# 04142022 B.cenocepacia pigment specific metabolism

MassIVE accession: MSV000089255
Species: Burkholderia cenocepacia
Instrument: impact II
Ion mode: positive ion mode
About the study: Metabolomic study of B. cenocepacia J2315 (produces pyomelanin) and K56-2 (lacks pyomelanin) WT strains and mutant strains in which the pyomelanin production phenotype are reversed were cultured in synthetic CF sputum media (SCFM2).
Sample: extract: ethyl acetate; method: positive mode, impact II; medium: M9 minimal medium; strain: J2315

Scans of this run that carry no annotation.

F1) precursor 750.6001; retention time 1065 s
413.2661	100
414.2698	25
301.1416	13

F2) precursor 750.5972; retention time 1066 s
413.2651	100
414.2696	25
301.1411	12

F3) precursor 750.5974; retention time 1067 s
413.2650	100
414.2689	22
301.1403	11

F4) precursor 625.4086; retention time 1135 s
105.0695	100
623.0320	15
625.4101	12
106.0726	8
119.0483	4

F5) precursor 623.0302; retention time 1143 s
623.0309	100
540.0060	65
477.9901	39
393.9717	33
413.9782	27
475.9938	27
455.9886	27
558.0168	27
331.9538	22
415.9702	18
351.9581	14
105.0693	13
291.9381	13
269.9353	12

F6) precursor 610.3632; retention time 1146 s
551.3272	100
439.2037	95
383.1412	79
552.3316	33
327.0787	29
440.2076	22
384.1446	17
495.2643	14
328.0805	5

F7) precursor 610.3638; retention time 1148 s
551.3267	100
439.2030	97
383.1407	82
552.3303	34
327.0781	26
440.2066	23
384.1437	18
495.2642	12
328.0809	5
553.3325	4

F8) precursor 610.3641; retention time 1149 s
551.3271	100
439.2035	96
383.1407	86
552.3306	33
327.0784	30
440.2070	26
384.1446	19
495.2656	15
328.0801	5

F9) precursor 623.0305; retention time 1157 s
623.0305	100
540.0074	81
477.9904	42
475.9937	37
393.9707	33
455.9882	29
558.0154	29
331.9531	28
413.9764	23
289.9430	20
125.9910	17
415.9713	16
351.9592	15
311.9477	14

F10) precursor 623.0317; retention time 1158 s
623.0309	100
540.0063	87
393.9695	54
477.9893	48
413.9789	37
455.9885	34
415.9715	28
331.9540	28
475.9958	25
558.0154	22
289.9423	20
125.9916	15
333.9482	12
541.0084	12

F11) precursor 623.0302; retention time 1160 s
623.0312	100
540.0060	75
477.9908	42
393.9716	40
455.9874	32
475.9937	30
558.0180	27
413.9770	20
415.9735	19
331.9531	18
351.9612	16
289.9419	14
541.0051	11
290.9279	10

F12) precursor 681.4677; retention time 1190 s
119.0852	100
681.4577	21
120.0886	11

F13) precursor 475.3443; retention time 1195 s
193.0166	100
475.3444	63
249.0787	35
150.9693	27
209.0116	19
136.9538	17
194.0165	17
267.0886	15
166.9650	13
211.0271	13
152.9490	12
265.0742	12
283.0850	10
250.0797	8

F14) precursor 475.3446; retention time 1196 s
193.0166	100
475.3440	64
249.0794	36
150.9693	23
209.0119	23
211.0270	18
136.9537	17
194.0173	17
166.9642	15
267.0898	13
265.0764	11
283.0847	10
195.0140	9
152.9486	9

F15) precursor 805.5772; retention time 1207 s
805.5786	100
124.0868	18
125.0704	10
197.0816	10

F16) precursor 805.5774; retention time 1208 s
805.5771	100
124.0865	9
197.0803	8
125.0713	5

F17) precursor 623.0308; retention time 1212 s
623.0297	100
540.0057	62
477.9904	35
393.9694	32
455.9847	21
558.0165	20
331.9540	18
475.9951	18
413.9767	17
415.9746	17
351.9595	14
289.9422	14

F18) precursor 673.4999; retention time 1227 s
673.5005	100
373.2825	4

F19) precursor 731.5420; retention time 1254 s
731.5409	100
563.5043	34
564.5057	9
95.0857	7
325.2739	5

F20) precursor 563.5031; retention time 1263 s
563.5021	100
95.0854	19
310.3114	9
81.0697	9
109.1013	9
282.2782	9
83.0848	9
97.1007	6
85.1005	6
121.1010	5

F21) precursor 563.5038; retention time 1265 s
563.5029	100
95.0853	19
109.1009	10
83.0854	9
81.0695	9
310.3091	8
97.1015	8
282.2775	8
121.1003	6
107.0856	5

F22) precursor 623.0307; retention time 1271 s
623.0311	100
540.0045	65
477.9895	46
393.9723	44
455.9882	34
558.0177	28
475.9925	22
115.0874	22

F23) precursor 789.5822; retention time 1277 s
789.5830	100
128.1434	4

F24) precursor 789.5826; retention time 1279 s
789.5836	100
130.1583	3

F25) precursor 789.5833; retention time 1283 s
789.5834	100
789.1949	3

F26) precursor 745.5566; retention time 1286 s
745.5560	100
86.0600	6
195.0031	5

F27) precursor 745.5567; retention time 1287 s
745.5566	100
86.0605	6
195.0029	4

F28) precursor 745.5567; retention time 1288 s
745.5577	100
86.0603	6
195.0029	3

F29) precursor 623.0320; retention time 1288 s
623.0314	100
115.0860	79
540.0080	47
477.9907	23

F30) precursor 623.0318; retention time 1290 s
623.0307	100
115.0870	71
540.0063	29
477.9884	19

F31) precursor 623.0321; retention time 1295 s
623.0325	100
115.0865	66
540.0059	33

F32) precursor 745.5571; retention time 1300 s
745.5566	100
195.0023	8
86.0598	5

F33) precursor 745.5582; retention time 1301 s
745.5569	100
195.0040	10
86.0604	9
102.1282	3

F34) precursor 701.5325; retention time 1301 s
701.5309	100
563.5028	9
95.0849	3

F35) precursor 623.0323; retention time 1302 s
623.0319	100
115.0868	65
540.0066	31

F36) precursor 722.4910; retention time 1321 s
663.4524	100
495.2653	82
664.4563	44
551.3286	39
685.4338	25
496.2686	22
439.2036	18
552.3313	14
607.3916	12
665.4583	7
686.4365	5
440.2066	5
579.4977	5
383.1395	4

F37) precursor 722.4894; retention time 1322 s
663.4522	100
495.2664	88
664.4556	46
551.3300	42
496.2706	27
439.2029	24
685.4353	21
552.3311	15
607.3913	12
665.4608	8
686.4376	7
440.2069	5
608.3929	5
720.5245	4

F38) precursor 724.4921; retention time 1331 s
685.4335	100
663.4510	66
495.2655	63
664.4556	42
551.3277	26
496.2704	22
439.2028	21
686.4373	20
552.3312	12
665.4566	10
440.2071	8
607.3901	7
551.5030	6
608.3931	5

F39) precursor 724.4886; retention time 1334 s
685.4343	100
663.4530	63
495.2660	58
664.4535	38
551.3281	30
496.2676	20
439.2050	18
686.4388	17
552.3327	11
665.4585	8
607.3912	6
551.4999	5

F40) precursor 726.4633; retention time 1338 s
685.4342	100
686.4377	46
664.4548	11
687.4370	9
496.2681	7
665.4574	5
495.2646	5
552.3362	4

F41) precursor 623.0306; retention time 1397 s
623.0312	100
540.0059	65
477.9902	36
393.9707	33
475.9937	27
331.9538	26
455.9867	24
558.0169	23
413.9782	20
351.9595	16
289.9420	15
415.9720	15
541.0098	12
269.9368	12

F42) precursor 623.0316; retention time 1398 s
623.0311	100
540.0053	85
477.9894	44
393.9701	41
558.0168	29
475.9948	27
455.9869	27
413.9769	26
331.9544	22
415.9735	19
351.9603	16
269.9368	15
289.9428	12
125.9908	12

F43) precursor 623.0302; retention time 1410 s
540.0069	100
623.0316	97
477.9906	61
393.9712	49
455.9883	42
475.9943	38
558.0170	35
331.9538	32
413.9778	29
415.9735	28
351.9589	24
289.9436	22
291.9384	16
395.9679	13

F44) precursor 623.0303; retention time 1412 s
623.0308	100
540.0067	83
393.9708	42
477.9904	40
475.9930	36
455.9883	33
558.0169	31
413.9769	27
331.9536	22
289.9430	18
351.9614	17
415.9725	17
541.0104	12
291.9376	12

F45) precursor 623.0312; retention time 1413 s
623.0314	100
540.0072	88
477.9908	45
393.9715	40
558.0164	36
475.9958	32
455.9882	30
413.9764	26
331.9539	22
351.9597	16
289.9435	16
415.9729	15
269.9363	12
353.9565	12

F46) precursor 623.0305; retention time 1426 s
540.0064	100
623.0309	86
393.9706	53
477.9884	52
455.9874	40
413.9773	39
331.9548	37
558.0173	36
475.9951	35
415.9737	25
289.9431	24
290.9256	21
351.9598	20
269.9363	20

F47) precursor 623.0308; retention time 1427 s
623.0316	100
540.0066	99
477.9883	50
393.9698	48
331.9530	43
475.9941	41
558.0172	33
455.9877	32
413.9763	31
351.9592	27
415.9731	25
269.9375	21
289.9435	20
291.9378	14

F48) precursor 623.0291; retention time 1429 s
623.0310	100
540.0056	77
477.9889	46
393.9710	36
455.9879	32
475.9932	32
558.0176	31
331.9529	25
413.9760	23
415.9727	21
289.9445	16
351.9607	15
269.9365	11
125.9910	11

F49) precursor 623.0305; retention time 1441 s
623.0324	100
540.0068	97
477.9894	54
393.9706	46
475.9950	36
558.0181	35
413.9762	34
455.9872	32
331.9534	31
351.9610	26
415.9716	23
289.9428	20
290.9268	15
329.9602	14

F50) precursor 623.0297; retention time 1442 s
623.0314	100
540.0065	83
477.9896	43
393.9714	43
558.0179	33
455.9894	29
475.9949	27
351.9586	26
331.9534	24
413.9779	22
415.9744	22
289.9425	14
269.9364	14
125.9913	14

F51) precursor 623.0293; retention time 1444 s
623.0323	100
540.0084	76
393.9731	44
477.9902	44
413.9754	33
331.9543	32
558.0175	28
415.9707	27
475.9951	27
455.9878	25
351.9605	18
289.9427	15
269.9369	15
291.9397	13

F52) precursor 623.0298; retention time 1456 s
540.0076	100
623.0323	86
477.9899	60
393.9704	49
331.9546	41
558.0176	36
413.9765	33
455.9885	32
475.9953	30
415.9742	30
125.9910	26
351.9607	20
289.9460	19
291.9384	15

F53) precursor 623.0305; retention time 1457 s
623.0316	100
540.0069	93
477.9892	53
393.9706	36
455.9890	36
331.9522	30
413.9783	30
558.0144	29
415.9743	29

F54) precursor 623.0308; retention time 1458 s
623.0318	100
540.0058	79
477.9895	45
393.9710	42
475.9944	40
455.9870	40
413.9790	35
331.9539	32
558.0163	29

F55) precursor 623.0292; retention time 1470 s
623.0307	100
540.0084	67
477.9897	40
393.9736	33
475.9949	31
558.0181	25
455.9901	21
331.9561	20
413.9773	19
415.9737	16

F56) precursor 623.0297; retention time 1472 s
623.0302	100
540.0068	77
477.9891	47
475.9940	37
393.9696	36
413.9775	32
331.9536	27
455.9880	25
558.0172	24
415.9705	17
289.9435	16

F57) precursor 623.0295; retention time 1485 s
623.0334	100
540.0062	77
477.9887	44
455.9884	36
393.9710	33
475.9943	31
331.9535	29
413.9775	28

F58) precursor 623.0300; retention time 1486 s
623.0319	100
540.0075	74
393.9702	36
477.9893	36
415.9734	27
331.9539	26
475.9937	24
413.9792	23
558.0194	23
455.9923	21
125.9928	16
289.9432	15

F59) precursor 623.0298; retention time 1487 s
623.0323	100
540.0076	78
393.9696	63
477.9895	55
475.9950	41
455.9880	36
331.9538	36
415.9736	33
558.0184	29
413.9773	27
351.9621	23
289.9422	23
269.9372	21
333.9480	16
